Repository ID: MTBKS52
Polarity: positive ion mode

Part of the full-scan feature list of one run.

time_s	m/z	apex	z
320	301.069	1.0e1	-
320	117.934	1.0e1	-
321	771.210	2.0e1	-
321	141.961	4.8e1	-
322	195.136	3.7e1	-
322	114.973	1.4e1	-
322	145.927	1.2e1	-
322	158.003	2.6e1	-
322	801.217	1.6e1	-
322	131.970	7.1e0	-
323	112.019	2.2e1	-
324	169.974	1.5e1	-
324	171.998	1.3e1	-
324	837.266	1.1e1	-
324	111.516	9.1e0	-
325	111.981	2.5e1	-
325	110.021	2.3e1	-
326	177.063	7.1e0	-
326	520.225	2.4e1	-
326	102.017	1.6e1	-
326	111.520	8.1e0	-
327	186.958	3.9e1	-
327	721.062	9.1e0	-
328	149.021	1.4e1	-
328	112.015	2.4e1	-
329	491.109	2.7e1	-
329	145.931	1.4e1	-
329	102.093	7.1e0	-
329	283.154	3.5e1	-
329	112.017	2.7e1	-
330	143.040	7.1e0	-
330	143.963	7.1e0	-
331	102.017	1.7e1	-
331	171.993	1.1e1	-
331	126.956	7.6e0	-
332	771.201	2.4e1	-
332	771.214	2.2e1	-
332	491.124	1.9e1	-
333	156.960	1.0e1	-
334	835.259	2.0e1	1
334	169.981	1.5e1	-
334	801.215	5.5e1	-
334	139.990	1.0e1	-
335	802.231	2.8e1	-
335	172.000	1.8e1	-
335	595.291	1.5e1	-
335	100.505	1.3e1	-
335	236.942	9.1e0	-
335	116.974	7.1e0	-
336	433.242	1.9e1	-
336	154.994	1.6e1	-
336	111.982	2.3e1	-
336	116.974	7.1e0	-
337	159.967	1.6e1	-
339	997.275	1.2e1	-
339	111.522	8.1e0	-
340	145.935	1.4e1	-
341	437.148	2.5e1	-
341	171.997	1.6e1	-
342	241.884	1.3e1	-
342	159.965	1.1e1	-
343	405.127	4.5e1	-
344	141.964	4.1e1	-
345	145.930	1.6e1	-
345	143.957	9.0e0	-
345	111.519	8.1e0	-
346	186.956	3.9e1	-
346	111.985	2.2e1	-
346	112.020	2.0e1	-
347	158.004	3.3e1	-
347	130.007	2.0e1	-
348	159.969	1.4e1	-
349	331.080	4.8e1	-
349	613.301	1.4e1	-
350	130.004	1.4e1	-
350	581.129	1.1e1	-
350	580.147	2.8e1	-
350	157.998	2.6e1	-
351	112.015	2.3e1	-
351	159.963	1.1e1	-
351	156.966	1.0e1	-
351	985.138	9.1e0	-
351	115.964	1.7e1	-
352	141.960	4.8e1	-
352	171.992	1.4e1	-
352	102.010	1.4e1	-
353	1572.748	1.0e1	-
353	1548.519	4.6e1	-
354	112.957	1.1e1	-
355	110.018	2.2e1	-
355	831.229	2.1e1	-
355	121.027	1.5e1	-
356	100.507	1.7e1	-
356	209.006	7.1e0	-
357	340.131	2.5e1	-
357	186.960	4.2e1	-
358	689.195	2.4e1	-
358	128.953	5.4e1	-
358	115.961	1.3e1	-
359	111.985	2.1e1	-
361	139.992	1.4e1	-
361	158.000	3.1e1	-
362	130.006	1.7e1	-
362	1304.927	1.5e1	-
362	570.329	1.2e1	-
362	1494.340	1.1e1	-
362	186.955	3.7e1	-
362	159.969	1.2e1	-
363	631.172	3.3e1	-
364	775.194	4.9e1	-
364	776.207	2.0e1	-
364	111.519	9.1e0	-
365	110.017	1.8e1	-
365	156.963	1.0e1	-
365	143.038	9.1e0	-
366	1544.484	8.1e0	-
366	331.080	2.2e1	-
367	570.333	1.9e1	-
368	111.985	2.4e1	-
369	186.955	4.1e1	-
369	817.232	1.7e1	-
369	102.011	1.7e1	-
371	570.347	1.9e1	-
371	114.969	1.2e1	-
371	158.004	3.7e1	-
371	117.959	7.4e0	-
372	112.959	1.2e1	-
372	171.991	1.5e1	-
372	159.961	9.1e0	-
374	342.312	4.5e1	-
374	570.335	1.7e1	-
374	143.961	7.1e0	-
375	115.969	1.8e1	-
375	1461.962	1.0e1	-
375	115.072	1.1e1	-
376	186.960	4.6e1	-
376	112.017	2.9e1	-
378	509.136	2.5e1	-
378	114.971	1.5e1	-
378	331.077	2.9e1	-
378	169.977	1.9e1	-
380	179.145	5.7e1	-
380	209.161	1.8e1	-
380	130.007	1.7e1	-
380	111.519	1.2e1	-
381	141.960	5.3e1	-
382	112.015	3.7e1	-
382	457.110	3.1e1	-
383	442.263	1.7e1	-
383	199.988	7.1e0	-
383	110.019	2.4e1	-
384	143.960	1.0e1	-
385	143.042	1.1e1	-
385	100.509	9.1e0	-
386	112.958	1.6e1	-
386	241.881	1.1e1	-
386	126.959	9.1e0	-
387	111.983	2.1e1	-
389	139.988	1.1e1	-
389	111.522	8.1e0	-
389	112.019	2.7e1	-
392	171.991	1.4e1	-
392	143.037	1.1e1	-
393	130.009	1.6e1	-
394	154.990	1.5e1	-
394	156.966	1.3e1	-
395	111.519	1.0e1	-
395	102.089	8.1e0	-
395	141.958	4.6e1	-
395	100.508	1.8e1	-
395	241.887	1.1e1	-
395	117.936	9.1e0	-
396	143.959	8.1e0	-
397	110.017	2.6e1	-
398	102.017	1.4e1	-
398	158.004	2.8e1	-
398	145.930	1.5e1	-
399	156.970	1.5e1	-
399	159.969	1.2e1	-
402	141.963	5.1e1	-
402	171.993	1.3e1	-
403	102.012	1.6e1	-
404	100.509	1.7e1	-
404	111.984	2.9e1	-
404	241.883	1.4e1	-
405	110.023	1.4e1	-
405	117.961	8.4e0	-
406	158.006	3.3e1	-
406	143.958	1.4e1	-
407	149.955	8.1e0	-
407	159.962	1.6e1	-
407	184.987	9.5e0	-
407	149.951	8.1e0	-
409	110.018	2.5e1	-
409	241.885	1.3e1	-
410	145.931	1.8e1	-
410	156.970	1.0e1	-
411	143.039	7.1e0	-
411	186.957	4.7e1	-
411	142.960	7.1e0	-
